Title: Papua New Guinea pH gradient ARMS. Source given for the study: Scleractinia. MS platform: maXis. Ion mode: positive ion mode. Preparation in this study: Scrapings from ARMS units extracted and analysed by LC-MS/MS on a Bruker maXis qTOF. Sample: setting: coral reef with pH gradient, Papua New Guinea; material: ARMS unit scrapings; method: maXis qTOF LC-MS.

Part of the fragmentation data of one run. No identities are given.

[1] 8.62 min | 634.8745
m/z 226.9507, 100 / 445.3271, 18 / 617.4218, 17 / 181.0916, 15 / 227.9555, 15 / 633.2625, 15 / 350.2200, 14 / 362.9252, 14 / 632.4164, 14 / 388.1331, 13 / 430.9143, 13 / 539.0538, 12 / 158.9648, 11 / 517.3018, 11 / 599.8597, 11 / 521.3564, 11 / 573.4219, 11 / 262.1524, 11 / 501.3129, 11 / 551.3774, 11 / 579.4424, 11 / 301.9002, 10.

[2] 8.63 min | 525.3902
m/z 525.3867, 100 / 465.3646, 63 / 466.3683, 27 / 216.0634, 20 / 285.0697, 19 / 158.9625, 17 / 478.3360, 17 / 489.0199, 17 / 135.1129, 16 / 346.8838, 16 / 226.9570, 16 / 321.0692, 16 / 253.8764, 14 / 507.4502, 14 / 490.8215, 14 / 193.0978, 13 / 354.2356, 13 / 455.7700, 13 / 464.3372, 13 / 522.6039, 13 / 409.2849, 13 / 421.3180, 13.

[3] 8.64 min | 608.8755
m/z 200.9493, 100 / 336.9249, 80 / 226.9522, 21 / 353.9098, 20 / 606.8900, 20 / 305.2675, 19 / 407.2661, 17 / 371.1693, 17 / 265.9525, 16 / 90.9710, 16 / 362.9183, 16 / 307.1411, 15 / 322.1899, 15 / 391.2726, 14 / 441.9113, 14 / 404.9044, 13 / 405.9218, 13 / 452.7753, 13 / 472.8240, 12 / 293.1470, 12 / 606.3116, 12 / 263.1170, 11.

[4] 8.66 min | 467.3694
m/z 467.3713, 100 / 165.9554, 18 / 129.9874, 17 / 283.1539, 16 / 158.9674, 16 / 317.1581, 15 / 339.1724, 15 / 402.2129, 14 / 315.1799, 14 / 331.1894, 13 / 226.9566, 12 / 237.0841, 12 / 295.1947, 12 / 301.9416, 11 / 333.1953, 11 / 465.2463, 11 / 133.0572, 10 / 329.8398, 8 / 356.2082, 8 / 443.2296, 7 / 245.1185, 6 / 160.0280, 6.

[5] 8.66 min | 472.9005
m/z 200.9512, 100 / 226.9496, 21 / 471.3144, 17 / 202.9549, 16 / 200.9892, 16 / 425.3098, 13 / 323.2227, 13 / 277.1613, 12 / 471.3705, 12 / 347.1911, 12 / 415.2163, 12 / 336.9403, 10 / 358.1452, 10 / 429.3416, 10 / 292.0266, 9 / 378.9195, 9 / 268.9354, 9 / 470.4722, 8 / 424.4115, 7 / 202.7735, 5 / 228.9578, 5 / 337.9347, 5.

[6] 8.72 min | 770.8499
m/z 226.9485, 100 / 362.9250, 46 / 430.9037, 21 / 498.8887, 16 / 158.9684, 15 / 566.8677, 14 / 446.9445, 14 / 364.9296, 14 / 767.5842, 13 / 495.1327, 13 / 351.1398, 13 / 431.9303, 13 / 382.9000, 12 / 294.9480, 12 / 200.9578, 11 / 692.8349, 11 / 310.9256, 11 / 227.1481, 10 / 451.1154, 10 / 498.8285, 10 / 432.9111, 9 / 227.9587, 9.

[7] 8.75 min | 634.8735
m/z 226.9501, 100 / 164.9496, 17 / 437.2091, 15 / 572.3796, 13 / 158.9641, 13 / 211.0410, 13 / 517.4701, 13 / 239.0960, 11 / 289.1503, 11 / 329.1107, 11 / 227.9775, 11 / 532.8577, 10 / 315.1381, 10 / 366.8723, 10 / 493.3250, 10 / 631.5369, 10 / 294.9306, 9 / 362.9282, 9 / 366.2094, 9 / 483.2762, 9 / 431.9153, 9 / 120.9891, 8.

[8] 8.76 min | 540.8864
m/z 200.9515, 100 / 336.9213, 38 / 201.9500, 36 / 226.9471, 26 / 329.1865, 26 / 539.3194, 25 / 270.9777, 23 / 266.9207, 18 / 164.0767, 17 / 510.3328, 17 / 260.1427, 17 / 294.9354, 17 / 537.4017, 16 / 337.9361, 16 / 411.2079, 15 / 349.2157, 15 / 379.9164, 15 / 404.9166, 14 / 538.3571, 14 / 287.1166, 13 / 540.8859, 13 / 244.9444, 13.

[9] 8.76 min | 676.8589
m/z 200.9524, 100 / 675.2775, 69 / 588.2798, 43 / 643.2512, 26 / 404.9119, 24 / 644.2564, 24 / 226.9509, 23 / 584.2728, 21 / 165.0493, 19 / 567.3011, 19 / 242.9426, 18 / 545.2687, 18 / 587.2687, 17 / 307.2390, 16 / 314.8449, 15 / 566.2776, 15 / 615.2599, 15 / 645.2391, 15 / 228.9522, 14 / 281.9100, 14 / 471.3152, 14 / 243.9518, 14.

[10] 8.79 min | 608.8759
m/z 200.9511, 100 / 607.2896, 42 / 336.9306, 34 / 547.2576, 19 / 508.7737, 16 / 378.9084, 15 / 549.3052, 15 / 267.9003, 14 / 226.9523, 14 / 261.1805, 14 / 435.3052, 14 / 377.1014, 13 / 257.0670, 12 / 385.8785, 12 / 404.9041, 12 / 160.9661, 12 / 268.9404, 12 / 201.9556, 12 / 337.9287, 12 / 383.2247, 12 / 195.1109, 11 / 446.9040, 11.

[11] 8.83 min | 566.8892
m/z 226.9509, 100 / 158.9605, 33 / 149.9401, 18 / 565.2665, 18 / 251.1524, 18 / 433.0886, 16 / 436.8865, 16 / 396.9008, 13 / 217.1110, 12 / 124.9453, 12 / 351.1692, 12 / 371.2328, 12 / 281.1406, 11 / 329.2390, 10 / 431.8263, 10 / 487.4610, 10 / 236.8597, 10 / 532.2441, 9 / 220.7802, 6 / 564.3464, 6 / 396.8294, 5 / 290.1751, 5.

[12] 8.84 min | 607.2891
m/z 607.2889, 100 / 200.9500, 14 / 547.2625, 10 / 158.9657, 6 / 548.2836, 6 / 468.5573, 5 / 336.9373, 4 / 226.9493, 4 / 341.2352, 4 / 265.9616, 4 / 489.2568, 4 / 551.0220, 4 / 240.1707, 4 / 329.1677, 4 / 201.9552, 4 / 487.3701, 4 / 533.2655, 4 / 279.0995, 4 / 576.2798, 4 / 398.2432, 3 / 591.2386, 3 / 579.2505, 3.

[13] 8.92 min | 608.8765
m/z 200.9510, 100 / 226.9496, 36 / 607.2917, 20 / 543.3074, 12 / 336.9288, 11 / 452.2913, 11 / 337.9340, 11 / 521.3190, 11 / 547.2827, 10 / 606.6872, 10 / 301.2014, 10 / 362.9248, 9 / 379.9189, 9 / 307.1367, 9 / 381.1963, 9 / 550.2740, 9 / 442.2949, 9 / 158.9745, 8 / 216.9207, 8 / 548.2658, 8 / 251.1243, 8 / 367.1989, 8.

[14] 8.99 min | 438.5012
m/z 438.5001, 100 / 303.2350, 9 / 424.1267, 9 / 435.3357, 9 / 178.0983, 9 / 285.0647, 8 / 332.2173, 8 / 226.9496, 8 / 280.7866, 8 / 193.0358, 7 / 253.1398, 7 / 255.0528, 7 / 403.2494, 7 / 362.2000, 7 / 256.8517, 7 / 169.0247, 6 / 371.1590, 4 / 419.0392, 4.

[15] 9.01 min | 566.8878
m/z 226.9507, 100 / 158.9619, 43 / 198.1408, 16 / 227.9532, 14 / 362.9209, 14 / 474.9019, 13 / 149.1299, 13 / 368.9055, 13 / 197.9811, 12 / 435.2662, 12 / 451.2675, 12 / 477.3816, 12 / 175.1411, 12 / 224.9547, 12 / 184.1328, 11 / 292.8939, 11 / 227.0094, 11 / 450.8828, 10 / 296.8719, 10 / 417.3309, 10 / 277.1673, 9 / 295.1530, 9.

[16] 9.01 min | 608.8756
m/z 200.9492, 100 / 336.9339, 36 / 226.9516, 22 / 393.3171, 17 / 371.1527, 16 / 511.5589, 16 / 249.1558, 16 / 158.9620, 14 / 129.9917, 13 / 244.9217, 12 / 547.3087, 12 / 449.2404, 12 / 268.9427, 11 / 378.8993, 11 / 473.3462, 11 / 607.2946, 11 / 574.3264, 11 / 404.9226, 10 / 551.3621, 10 / 579.2590, 10 / 265.9679, 9 / 457.1802, 9.

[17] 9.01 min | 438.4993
m/z 438.5017, 100 / 246.1691, 9 / 186.2249, 9 / 373.2837, 8 / 371.1718, 8 / 158.9670, 8 / 145.0556, 7 / 214.2528, 7 / 240.2689, 7 / 309.2399, 7 / 153.0881, 7 / 360.3209, 6 / 243.2799, 6 / 157.0807, 5 / 242.2791, 5 / 378.2216, 5 / 375.2049, 5 / 269.1353, 5 / 394.6919, 3 / 434.3242, 3.

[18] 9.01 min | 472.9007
m/z 200.9484, 100 / 158.9687, 27 / 145.0341, 25 / 378.9126, 21 / 307.1052, 19 / 346.1043, 17 / 336.9286, 16 / 452.2700, 16 / 339.1606, 16 / 129.0495, 13 / 266.9587, 13 / 471.3163, 12 / 471.3652, 12 / 470.4151, 12 / 242.9417, 10 / 201.9492, 9.

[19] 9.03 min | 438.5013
m/z 438.5036, 100 / 186.2214, 11 / 373.1887, 6 / 173.0730, 5 / 436.7386, 5 / 309.1673, 5 / 386.2967, 5 / 173.0992, 5 / 436.3228, 4 / 324.2865, 4 / 226.9568, 4 / 379.2453, 4 / 304.8676, 3 / 270.3193, 3 / 301.2955, 3 / 396.1573, 3 / 434.8524, 3 / 436.2563, 3 / 259.0682, 2.

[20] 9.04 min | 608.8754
m/z 200.9492, 100 / 336.9288, 87 / 404.9124, 47 / 265.9539, 22 / 226.9536, 19 / 253.1918, 19 / 158.9649, 17 / 294.9454, 16 / 473.7981, 16 / 336.9811, 16 / 393.2986, 15 / 293.1401, 15 / 123.0378, 14 / 235.0936, 14 / 514.9013, 14 / 607.3635, 14 / 269.9955, 13 / 321.2723, 12 / 531.3376, 12 / 405.9222, 11 / 607.3024, 11 / 227.9413, 11.

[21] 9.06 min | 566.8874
m/z 226.9497, 100 / 158.9626, 24 / 227.9545, 9 / 194.0112, 8 / 90.9791, 8 / 329.2472, 8 / 564.3033, 7 / 229.1414, 7 / 500.2438, 7 / 565.3834, 7 / 484.3958, 6 / 156.9488, 6 / 160.9684, 6 / 228.8463, 6 / 352.9028, 6 / 159.9650, 6 / 490.8252, 6 / 227.8719, 5 / 432.9573, 5 / 283.2108, 5 / 298.9128, 5 / 288.9162, 5.

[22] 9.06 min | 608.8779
m/z 200.9529, 100 / 158.9607, 25 / 336.9269, 18 / 200.9835, 16 / 435.3168, 14 / 270.9753, 13 / 90.9765, 12 / 605.3947, 12 / 226.9464, 11 / 249.1543, 11 / 389.2512, 11 / 438.5128, 11 / 607.2912, 11 / 294.9416, 9 / 336.8306, 9 / 239.9594, 9 / 275.0778, 9 / 574.3942, 9 / 606.4430, 9 / 273.1140, 9 / 607.3500, 9 / 165.1641, 8.

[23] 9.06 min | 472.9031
m/z 200.9537, 100 / 226.9502, 21 / 227.9560, 19 / 360.3178, 17 / 159.9675, 15 / 471.3315, 15 / 366.2238, 14 / 392.1662, 13 / 336.9291, 12 / 338.9304, 12 / 252.8714, 11 / 269.8643, 10 / 288.8857, 10 / 403.1632, 10 / 134.9965, 10 / 430.2657, 10 / 360.3442, 10 / 203.0626, 9 / 265.9424, 8 / 404.9073, 8 / 242.9326, 8 / 430.2987, 8.

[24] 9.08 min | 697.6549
m/z 360.3244, 100 / 226.9539, 34 / 420.8971, 27 / 336.9224, 26 / 158.9599, 26 / 361.3214, 24 / 240.9734, 17 / 397.2314, 16 / 332.2842, 15 / 325.1723, 15 / 361.2216, 15 / 311.2845, 14 / 362.3224, 14 / 197.0195, 14 / 663.4888, 14 / 362.2890, 13 / 393.2827, 13 / 695.3167, 13 / 360.1443, 12 / 375.9387, 12 / 515.8816, 12 / 355.2549, 12.

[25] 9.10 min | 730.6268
m/z 393.2988, 100 / 394.3024, 40 / 226.9546, 12 / 158.9651, 10 / 641.2469, 6 / 224.1058, 5 / 379.9089, 5 / 472.3573, 4 / 321.0018, 4 / 393.3860, 4 / 395.3027, 4 / 598.8036, 4 / 378.9126, 4 / 406.0025, 4 / 243.9364, 4 / 728.5089, 4 / 180.9715, 4 / 404.9204, 4 / 391.0408, 4 / 461.0115, 4 / 326.9085, 4 / 388.8626, 4.

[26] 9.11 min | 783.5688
m/z 393.2980, 100 / 413.2663, 62 / 394.2993, 32 / 414.2703, 21 / 378.9121, 6 / 410.2664, 6 / 415.2650, 5 / 409.2759, 4 / 395.3094, 4 / 590.8338, 4 / 411.2627, 4 / 413.3171, 4 / 446.8792, 4 / 435.3346, 3 / 226.9446, 3 / 393.4452, 3 / 301.1578, 3 / 414.3424, 3 / 507.8409, 3 / 601.1338, 3.

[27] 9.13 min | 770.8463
m/z 430.9099, 100 / 362.9247, 98 / 226.9546, 78 / 566.8940, 57 / 498.9040, 56 / 499.9104, 28 / 677.8511, 20 / 158.9633, 20 / 175.1365, 19 / 403.3424, 18 / 397.2304, 17 / 363.9279, 17 / 702.8580, 17 / 409.3118, 17 / 454.3040, 17 / 571.2068, 17 / 393.3225, 16 / 431.0125, 16 / 472.8875, 16 / 650.8704, 16 / 498.8285, 15 / 702.4810, 15.

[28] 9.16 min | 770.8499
m/z 226.9506, 100 / 430.9135, 49 / 158.9630, 44 / 362.9305, 36 / 294.9360, 35 / 637.2632, 23 / 172.1107, 17 / 256.9646, 15 / 157.0337, 14 / 496.3303, 14 / 497.2086, 14 / 569.0222, 14 / 334.2861, 14 / 393.2905, 14 / 416.3527, 14 / 361.9027, 13 / 370.3412, 13 / 268.9532, 12 / 341.1803, 12 / 395.3020, 12 / 496.9068, 12 / 211.7756, 12.

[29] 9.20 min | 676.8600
m/z 200.9520, 100 / 336.9310, 51 / 226.9480, 24 / 598.4646, 16 / 443.2696, 15 / 642.4487, 13 / 158.9656, 13 / 394.2955, 13 / 135.0001, 11 / 430.9247, 11 / 404.9130, 11 / 475.0182, 10 / 295.2202, 10 / 215.1467, 10 / 270.9917, 10 / 609.2285, 10 / 390.1059, 10 / 674.3268, 10 / 224.1691, 9 / 406.9165, 9 / 378.9137, 9 / 334.9321, 8.

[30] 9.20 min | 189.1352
m/z 134.0963, 100 / 149.1212, 46 / 135.1002, 39 / 162.1303, 18 / 174.1257, 18 / 148.1168, 17 / 175.1351, 16 / 156.0907, 14 / 108.9023, 13 / 189.1367, 13 / 106.9053, 12 / 118.0675, 12 / 187.1249, 10.

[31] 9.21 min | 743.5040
m/z 336.9279, 100 / 200.9546, 75 / 743.5063, 47 / 430.9165, 36 / 404.9122, 32 / 226.9495, 26 / 446.8931, 23 / 388.8530, 22 / 608.8945, 21 / 709.5242, 19 / 243.9433, 19 / 332.9065, 18 / 370.6916, 17 / 158.9682, 16 / 405.9074, 16 / 740.5336, 16 / 269.9607, 15 / 265.9568, 15 / 472.9067, 15 / 540.8971, 15 / 320.8708, 14 / 643.2006, 14.

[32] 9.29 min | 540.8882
m/z 200.9517, 100 / 226.9480, 25 / 135.0007, 22 / 158.9657, 20 / 200.9186, 13 / 538.5916, 13 / 297.9639, 12 / 349.1964, 12 / 201.9541, 12 / 90.9787, 11 / 176.9721, 11 / 197.9734, 10 / 265.9521, 10 / 368.2184, 10 / 523.3848, 10 / 337.9309, 9 / 409.1998, 9 / 505.3311, 8 / 538.6239, 8 / 539.2615, 8 / 242.9359, 8 / 371.2416, 7.

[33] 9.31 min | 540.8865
m/z 200.9509, 100 / 226.9536, 15 / 158.9632, 10 / 374.2252, 10 / 91.0549, 10 / 509.3323, 10 / 243.9371, 10 / 329.2454, 9 / 539.2874, 9 / 241.1074, 9 / 505.2891, 9 / 441.2146, 8 / 310.9278, 8 / 130.9861, 8 / 311.9252, 8 / 306.9122, 7 / 238.9275, 7 / 302.2095, 7 / 481.3983, 7 / 497.2730, 7 / 416.2654, 7 / 499.2988, 7.

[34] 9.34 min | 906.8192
m/z 430.9156, 100 / 362.9269, 78 / 226.9483, 41 / 634.8758, 28 / 634.8983, 25 / 498.8989, 23 / 566.9055, 21 / 363.9402, 19 / 747.8136, 19 / 839.8401, 19 / 366.1685, 18 / 227.9512, 17 / 303.2690, 17 / 632.9599, 17 / 566.8927, 16 / 635.9626, 16 / 572.3242, 15 / 651.8602, 15 / 447.8989, 14 / 435.1986, 14 / 744.8450, 14 / 799.8124, 13.

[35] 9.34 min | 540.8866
m/z 200.9527, 100 / 310.9207, 13 / 158.9570, 12 / 252.9142, 12 / 201.9532, 12 / 471.3080, 12 / 243.9494, 12 / 265.9665, 12 / 510.3208, 11 / 226.9506, 11 / 237.9748, 9 / 538.3448, 9 / 447.8989, 9 / 481.3370, 8 / 337.0807, 8 / 173.0737, 7 / 398.8968, 7 / 337.1647, 7 / 372.8211, 7 / 538.5896, 5 / 472.2114, 5 / 475.2783, 5.

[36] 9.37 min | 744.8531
m/z 336.9275, 100 / 404.9108, 75 / 200.9533, 60 / 226.9521, 28 / 295.9511, 22 / 301.2091, 20 / 246.1323, 19 / 451.8736, 19 / 430.9137, 19 / 658.8220, 19 / 133.9863, 18 / 269.9660, 18 / 624.8671, 18 / 270.9675, 18 / 477.3438, 18 / 158.9705, 18 / 227.9525, 17 / 247.9184, 17 / 441.2210, 17 / 472.9136, 17 / 197.9733, 17 / 446.9163, 17.

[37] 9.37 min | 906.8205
m/z 430.9133, 100 / 226.9505, 49 / 362.9245, 35 / 498.9009, 28 / 566.8872, 21 / 770.8449, 19 / 271.1051, 14 / 387.2869, 14 / 634.8580, 14 / 702.8098, 14 / 459.8834, 13 / 129.9853, 13 / 638.3614, 12 / 364.9152, 12 / 239.1234, 11 / 837.0938, 11 / 200.9583, 10 / 337.9203, 10 / 294.9490, 10 / 431.9107, 10 / 798.8246, 10 / 336.9405, 10.

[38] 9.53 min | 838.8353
m/z 430.9140, 100 / 362.9226, 92 / 226.9509, 73 / 294.9422, 33 / 499.9091, 30 / 432.9142, 24 / 498.9026, 17 / 637.2800, 13 / 227.9470, 12 / 462.8752, 12 / 566.8662, 12 / 226.8935, 12 / 362.4440, 11 / 158.9622, 11 / 431.9174, 11 / 466.5434, 10 / 701.4484, 10 / 401.9772, 10 / 362.9706, 9 / 498.8159, 9 / 634.8758, 9 / 360.7372, 9.

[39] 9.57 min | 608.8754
m/z 200.9494, 100 / 201.9520, 12 / 226.9513, 11 / 310.9255, 11 / 158.9606, 10 / 227.9586, 8 / 295.9570, 7 / 336.9258, 7 / 437.1907, 7 / 268.9394, 7 / 129.9872, 7 / 222.9652, 7 / 306.9062, 7 / 268.9655, 6 / 270.9438, 6 / 270.9733, 6 / 265.9646, 6 / 339.0030, 6 / 565.0399, 6 / 455.3607, 5 / 90.9764, 5 / 301.2151, 5.

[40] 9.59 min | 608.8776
m/z 200.9524, 100 / 226.9514, 37 / 336.9248, 30 / 201.9517, 15 / 265.9620, 12 / 268.9389, 12 / 576.8679, 11 / 605.4243, 10 / 158.9639, 9 / 345.1841, 8 / 367.9551, 8 / 600.6739, 8 / 576.3852, 7 / 90.9766, 7 / 575.8788, 7 / 593.6270, 7 / 129.9875, 7 / 202.2014, 7 / 404.9117, 7 / 337.9384, 6 / 453.3170, 6 / 320.8763, 6.

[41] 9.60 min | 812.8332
m/z 540.8912, 100 / 226.9489, 53 / 472.8943, 42 / 404.9064, 38 / 393.2966, 34 / 430.9180, 24 / 345.9055, 23 / 441.2987, 23 / 608.8773, 21 / 150.1313, 20 / 395.2781, 19 / 452.8172, 18 / 810.9690, 17 / 367.2988, 16 / 542.8947, 15 / 476.0878, 15 / 368.8872, 14 / 469.9100, 14 / 472.3692, 14 / 320.0426, 14 / 475.9271, 13 / 362.9369, 13.

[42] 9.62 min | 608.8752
m/z 200.9513, 100 / 158.9632, 21 / 336.9224, 15 / 226.9516, 14 / 268.9636, 13 / 310.9264, 13 / 201.9572, 12 / 268.9408, 11 / 284.2811, 11 / 398.9000, 11 / 430.9154, 11 / 340.8982, 11 / 268.0928, 10 / 132.9841, 9 / 161.1381, 9 / 472.9200, 8 / 457.2591, 8 / 129.9855, 8 / 175.9521, 7 / 399.0511, 7 / 465.2090, 7 / 197.9737, 7.

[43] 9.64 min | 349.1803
m/z 349.1813, 100 / 110.1077, 12 / 129.9877, 12 / 347.1547, 11 / 226.0405, 11 / 277.1088, 11 / 123.0797, 10 / 221.1186, 10 / 347.1806, 9 / 85.0994, 9 / 179.1474, 8 / 291.1606, 6 / 240.0571, 6.

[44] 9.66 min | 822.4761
m/z 822.4842, 100 / 200.9501, 13 / 552.8514, 11 / 158.9668, 10 / 159.9704, 10 / 404.9148, 10 / 362.9170, 9 / 472.8893, 9 / 421.8946, 9 / 226.9555, 9 / 511.9167, 9 / 265.9560, 9 / 381.1899, 9 / 174.9924, 8 / 730.8203, 8 / 242.9272, 8 / 430.9027, 8 / 608.8777, 8 / 227.9543, 8 / 785.4890, 8 / 395.9122, 8 / 738.4963, 8.

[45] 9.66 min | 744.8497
m/z 336.9281, 100 / 200.9532, 71 / 226.9495, 67 / 404.9109, 59 / 472.8976, 39 / 265.9606, 29 / 158.9651, 21 / 466.5488, 19 / 153.0542, 17 / 430.9156, 17 / 333.9484, 17 / 380.8558, 17 / 608.8827, 16 / 383.1820, 16 / 510.5442, 15 / 368.0894, 15 / 401.9223, 15 / 456.8289, 15 / 268.9399, 15 / 106.9461, 15 / 227.9505, 14 / 533.3771, 14.

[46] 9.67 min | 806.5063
m/z 806.5156, 100 / 226.9474, 48 / 362.9234, 23 / 370.1772, 16 / 200.9642, 15 / 671.3201, 13 / 336.9263, 11 / 536.3458, 10 / 234.0880, 10 / 624.8629, 10 / 158.9691, 9 / 465.2386, 9 / 535.3415, 9 / 608.8679, 9 / 394.8952, 9 / 634.8657, 9 / 227.9475, 9 / 566.8714, 8 / 578.9741, 8 / 743.5997, 8 / 122.9232, 8 / 378.9202, 8.

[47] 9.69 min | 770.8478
m/z 226.9515, 100 / 430.9139, 43 / 362.9274, 41 / 294.9394, 34 / 498.9032, 14 / 345.1369, 13 / 158.9665, 12 / 566.8701, 10 / 387.1231, 8 / 608.8976, 8 / 200.9548, 8 / 690.0121, 8 / 291.9015, 6 / 634.8683, 6 / 706.8740, 6 / 295.9482, 6 / 364.9362, 6 / 637.3006, 6 / 637.2596, 6 / 228.9493, 5 / 405.2329, 5 / 227.9506, 5.

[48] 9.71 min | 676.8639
m/z 200.9498, 100 / 226.9504, 61 / 336.9214, 55 / 265.9625, 27 / 129.9861, 24 / 404.9210, 20 / 191.0729, 18 / 100.1028, 18 / 180.1126, 18 / 199.9536, 18 / 270.9782, 17 / 430.9280, 17 / 491.9193, 17 / 294.9416, 16 / 305.1210, 16 / 359.0194, 16 / 135.0063, 16 / 197.9843, 15 / 447.9003, 15 / 362.9201, 15 / 310.9156, 14 / 653.3923, 14.

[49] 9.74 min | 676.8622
m/z 404.9159, 100 / 226.9507, 73 / 336.9277, 63 / 200.9536, 52 / 472.8961, 51 / 270.9771, 28 / 405.9332, 26 / 265.9633, 22 / 583.9012, 19 / 406.9162, 17 / 268.9595, 17 / 413.0291, 17 / 473.9188, 16 / 378.9166, 15 / 227.9650, 15 / 541.9081, 15 / 401.9370, 15 / 129.9851, 14 / 467.5326, 14 / 242.9346, 13 / 377.1896, 13 / 294.9386, 13.

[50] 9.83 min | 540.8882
m/z 200.9519, 100 / 226.9499, 46 / 158.9610, 20 / 197.9704, 19 / 135.0069, 16 / 504.3276, 16 / 539.2826, 14 / 239.0854, 14 / 201.9559, 13 / 200.9151, 13 / 175.0440, 13 / 202.9541, 12 / 434.9582, 12 / 497.2863, 12 / 130.9872, 12 / 538.5803, 12 / 243.9473, 12 / 202.9881, 11 / 341.0943, 11 / 443.3200, 11 / 200.9884, 11 / 473.2025, 11.

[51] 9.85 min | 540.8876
m/z 200.9501, 100 / 226.9512, 25 / 362.9175, 16 / 197.9718, 11 / 474.2824, 11 / 370.2602, 11 / 336.9233, 11 / 140.9577, 10 / 158.9592, 10 / 503.2079, 10 / 226.9234, 10 / 378.8997, 10 / 202.9603, 9 / 303.1043, 9 / 135.0028, 9 / 506.3154, 8 / 310.1263, 8 / 483.3842, 8 / 539.2610, 8 / 252.9634, 8 / 174.9497, 7 / 200.9072, 7.

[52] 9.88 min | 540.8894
m/z 200.9513, 100 / 158.9640, 21 / 129.9880, 16 / 179.1017, 12 / 227.9620, 12 / 539.2614, 12 / 501.3483, 12 / 510.3542, 12 / 320.8690, 11 / 173.0806, 9 / 520.5884, 9 / 471.3272, 9 / 265.9684, 9 / 508.3016, 9 / 226.9527, 8 / 252.8718, 8 / 174.9525, 7 / 199.8649, 7 / 268.8501, 7 / 326.2064, 7 / 355.1046, 7 / 239.9641, 7.

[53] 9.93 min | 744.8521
m/z 472.9029, 100 / 226.9473, 51 / 336.9243, 39 / 540.8896, 37 / 404.9146, 36 / 430.9154, 26 / 537.9208, 25 / 362.9308, 25 / 306.8932, 24 / 647.8947, 23 / 242.9281, 22 / 444.8484, 22 / 201.9553, 21 / 106.9500, 20 / 336.8453, 19 / 718.8893, 18 / 475.3368, 18 / 226.2256, 17 / 634.8776, 16 / 363.2061, 15 / 380.8784, 15 / 650.8412, 15.

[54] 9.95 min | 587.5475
m/z 587.5481, 100 / 226.9493, 47 / 200.9520, 35 / 158.9638, 30 / 584.9022, 20 / 385.1921, 17 / 135.0010, 16 / 197.9721, 16 / 518.3689, 16 / 315.1359, 15 / 521.2581, 15 / 585.5105, 15 / 341.8699, 15 / 135.0172, 14 / 244.9396, 14 / 404.8293, 14 / 375.0649, 14 / 95.0855, 14 / 237.1074, 14 / 385.0866, 14 / 445.2659, 13 / 128.9497, 13.

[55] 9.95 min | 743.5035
m/z 336.9233, 100 / 226.9470, 70 / 200.9513, 45 / 404.9182, 43 / 265.9568, 40 / 242.9192, 20 / 402.9285, 19 / 514.8939, 18 / 158.9613, 17 / 405.9152, 17 / 743.5063, 15 / 201.9939, 14 / 582.8889, 14 / 498.9138, 14 / 515.8976, 14 / 339.0204, 13 / 200.9882, 13 / 243.9377, 12 / 294.9333, 12 / 447.9113, 12 / 406.9303, 12 / 347.2523, 12.

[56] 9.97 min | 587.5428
m/z 587.5444, 100 / 226.9470, 51 / 158.9597, 36 / 336.9190, 26 / 362.9188, 26 / 200.9482, 23 / 479.8582, 19 / 584.3845, 17 / 584.8752, 17 / 404.8932, 16 / 531.3120, 16 / 135.0508, 15 / 385.1891, 15 / 294.9242, 15 / 472.9053, 15 / 129.9812, 14 / 401.9336, 14 / 519.2386, 14 / 381.3086, 13 / 531.4359, 13 / 282.9427, 13 / 405.9201, 13.

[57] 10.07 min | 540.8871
m/z 200.9519, 100 / 226.9463, 17 / 129.9889, 15 / 366.8960, 15 / 242.9265, 15 / 353.1586, 14 / 158.9619, 14 / 197.9735, 12 / 243.9416, 12 / 252.1771, 12 / 263.1209, 11 / 336.8430, 11 / 480.2239, 11 / 265.9700, 10 / 201.9565, 9 / 130.9951, 9 / 325.0119, 8 / 294.9429, 8 / 385.2112, 8 / 185.8772, 7 / 502.4964, 7 / 539.2611, 6.

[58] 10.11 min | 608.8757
m/z 200.9492, 100 / 226.9482, 67 / 336.9242, 20 / 605.4194, 17 / 265.9567, 15 / 482.9985, 15 / 283.1934, 14 / 309.1978, 14 / 243.9446, 14 / 158.9644, 12 / 451.3265, 12 / 576.3550, 12 / 135.0083, 11 / 227.9555, 11 / 575.8726, 11 / 311.9243, 11 / 324.9883, 10 / 270.9994, 10 / 326.2272, 10 / 499.2367, 10 / 589.3371, 10 / 266.9586, 9.

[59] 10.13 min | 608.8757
m/z 200.9491, 100 / 336.9252, 60 / 404.9191, 42 / 226.9491, 27 / 266.9656, 26 / 430.9135, 21 / 472.8944, 20 / 582.8633, 17 / 362.9284, 16 / 265.9583, 14 / 268.9376, 14 / 339.9926, 13 / 401.9280, 13 / 576.3974, 13 / 243.9412, 13 / 607.3039, 13 / 172.0109, 13 / 172.1153, 12 / 202.9570, 12 / 583.8945, 12 / 518.9850, 11 / 158.9642, 11.

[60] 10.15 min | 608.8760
m/z 200.9519, 100 / 336.9262, 31 / 265.9577, 18 / 226.9512, 14 / 200.9899, 8 / 270.9791, 7 / 341.1861, 7 / 268.9334, 7 / 537.1949, 7 / 310.3065, 6 / 197.9794, 6 / 201.9540, 6 / 239.9650, 6 / 494.1174, 6 / 141.1498, 6 / 538.3026, 5 / 378.8889, 5 / 408.6660, 5 / 158.9645, 5 / 203.0322, 5 / 249.1584, 5 / 283.2520, 5.

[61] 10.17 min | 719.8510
m/z 226.9508, 100 / 447.9001, 47 / 362.9313, 27 / 651.3411, 20 / 379.9175, 20 / 336.9234, 19 / 363.9333, 19 / 378.9115, 19 / 568.2457, 18 / 651.2885, 18 / 375.9552, 17 / 446.8832, 17 / 158.9679, 16 / 420.8834, 16 / 430.9164, 15 / 446.8975, 15 / 384.1961, 13 / 590.4523, 13 / 294.9359, 13 / 382.9216, 12 / 664.8705, 12 / 243.9436, 12.

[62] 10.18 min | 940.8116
m/z 226.9505, 100 / 430.9159, 52 / 770.8672, 33 / 598.8506, 31 / 498.9071, 25 / 666.8401, 21 / 564.4259, 19 / 90.9773, 19 / 226.9793, 19 / 906.8124, 18 / 895.3245, 18 / 362.9235, 18 / 488.8602, 18 / 270.9872, 17 / 770.5443, 16 / 802.7803, 16 / 604.8560, 15 / 744.8634, 15 / 294.9322, 15 / 336.9282, 15 / 703.8596, 15 / 702.8540, 14.

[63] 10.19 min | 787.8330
m/z 226.9504, 100 / 242.9275, 34 / 472.9136, 30 / 430.9142, 29 / 158.9647, 28 / 362.9276, 27 / 243.9430, 24 / 566.8967, 23 / 379.9114, 20 / 449.2153, 20 / 336.9187, 19 / 111.9410, 18 / 392.1377, 18 / 702.8990, 18 / 394.8894, 17 / 410.9480, 17 / 129.9884, 16 / 351.2215, 16 / 605.9039, 16 / 294.9417, 16 / 265.9445, 15 / 283.1092, 15.
